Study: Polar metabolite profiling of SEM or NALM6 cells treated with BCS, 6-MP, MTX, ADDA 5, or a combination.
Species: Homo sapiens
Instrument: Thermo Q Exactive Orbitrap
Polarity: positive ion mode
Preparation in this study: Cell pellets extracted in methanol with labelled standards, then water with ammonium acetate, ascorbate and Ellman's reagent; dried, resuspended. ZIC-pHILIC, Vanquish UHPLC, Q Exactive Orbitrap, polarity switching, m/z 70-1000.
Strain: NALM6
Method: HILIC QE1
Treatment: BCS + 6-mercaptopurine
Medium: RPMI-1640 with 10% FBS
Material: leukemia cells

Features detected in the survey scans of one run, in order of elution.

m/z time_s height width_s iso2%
216.086 977 2.0e5 15 -
232.092 977 3.8e4 34 -
227.127 977 3.1e4 20 -
163.075 979 4.1e4 87 -
456.231 979 4.0e4 16 -
298.994 979 3.7e4 39 -
227.066 979 3.2e4 26 -
180.102 979 3.1e4 15 -
250.177 981 3.8e4 34 -
334.961 981 3.7e4 44 -
140.959 981 3.7e4 20 -
236.164 981 3.2e4 16 -
238.167 981 3.1e4 33 -
196.133 982 3.6e4 54 -
178.035 982 3.5e4 7 -
358.368 982 2.8e4 10 -
421.335 984 4.3e4 43 -
167.034 984 4.2e4 33 -
201.123 984 3.4e4 10 -
118.090 986 4.6e4 16 -
167.038 986 4.3e4 31 -
364.023 986 4.3e4 85 -
448.362 986 3.6e4 20 -
237.169 986 3.4e4 51 -
106.086 987 3.2e4 13 -
445.011 989 4.4e4 13 -
448.232 989 4.3e4 69 -
273.032 989 3.8e4 18 -
421.000 990 2.1e5 18 -
425.955 990 6.0e4 20 -
452.246 990 4.6e4 36 -
447.937 990 4.6e4 16 -
143.045 990 4.3e4 70 -
180.174 990 4.3e4 10 -
419.113 990 4.0e4 31 -
226.159 990 4.0e4 49 -
282.221 990 3.5e4 28 -
414.024 990 3.2e4 10 -
199.169 990 2.9e4 33 -
137.096 990 2.8e4 15 -
230.113 990 2.8e4 8 -
222.149 992 3.7e4 18 -
113.034 992 3.6e4 25 -
273.167 992 3.5e4 15 -
119.081 994 2.8e5 59 -
174.001 994 3.4e4 10 -
84.081 994 2.9e4 23 -
338.341 995 3.8e4 59 -
828.255 997 4.8e4 8 -
135.055 997 4.1e4 134 -
248.196 997 3.6e4 23 -
159.076 997 3.5e4 20 -
164.034 997 3.5e4 8 -
137.046 997 3.2e4 23 -
227.211 997 3.1e4 13 -
248.091 997 3.0e4 11 -
144.076 999 5.2e4 56 -
208.169 1000 3.7e4 44 -
190.034 1000 3.2e4 11 -
162.087 1002 7.5e4 54 -
113.115 1002 2.9e4 10 -
118.082 1004 4.1e4 120 -
438.841 1004 3.4e4 21 -
118.090 1005 3.8e4 21 -
174.112 1007 4.6e4 39 -
304.899 1007 4.5e4 52 -
328.175 1007 3.8e4 38 -
437.345 1007 3.1e4 20 -
168.946 1007 2.8e4 11 -
621.318 1010 6.2e4 7 -
177.127 1010 4.7e4 26 -
419.113 1010 4.4e4 18 -
102.013 1010 4.1e4 23 -
155.118 1010 4.0e4 28 -
189.196 1010 3.7e4 30 -
124.041 1010 3.6e4 51 -
230.027 1010 3.5e4 11 -
238.180 1010 3.0e4 20 -
202.921 1010 3.0e4 15 -
177.087 1012 2.8e5 41 -
176.103 1012 2.4e5 54 -
145.061 1012 1.1e5 36 -
193.122 1012 3.9e4 59 -
172.169 1012 3.2e4 26 -
262.143 1012 3.1e4 7 -
130.097 1013 5.1e4 87 -
130.086 1013 4.1e4 48 -
272.185 1015 3.6e4 62 -
227.211 1017 3.5e4 7 -
118.050 1018 4.3e4 34 -
152.056 1020 3.3e4 8 -
828.088 1022 4.2e4 13 -
428.275 1022 3.9e4 36 -
187.144 1022 3.7e4 23 -
186.112 1023 3.9e4 67 -
299.073 1023 3.6e4 16 -
135.055 1023 3.5e4 15 -
248.091 1023 3.1e4 10 -
329.113 1025 3.3e4 21 -
710.220 1025 3.0e4 10 -
335.944 1027 5.2e4 31 -
431.384 1027 4.9e4 64 -
338.034 1027 4.3e4 38 -
146.171 1027 3.9e4 21 -
325.143 1027 3.8e4 16 -
174.001 1028 4.3e4 18 -
190.034 1028 3.8e4 23 -
160.071 1028 3.5e4 13 -
222.149 1028 3.3e4 18 -
100.039 1028 3.2e4 41 -
213.123 1028 2.9e4 26 -
236.164 1030 4.2e4 43 -
208.045 1030 3.6e4 13 -
167.034 1031 3.3e4 8 -
201.123 1033 3.6e4 15 -
353.955 1033 3.5e4 10 -
348.010 1033 3.4e4 36 -
120.089 1033 3.4e4 11 -
209.165 1033 3.3e4 13 -
113.115 1033 3.3e4 28 -
122.006 1035 3.9e4 26 -
173.136 1035 3.8e4 41 -
187.180 1036 4.2e4 25 -
227.127 1036 3.7e4 38 -
227.211 1036 3.3e4 10 -
238.167 1041 3.9e4 8 -
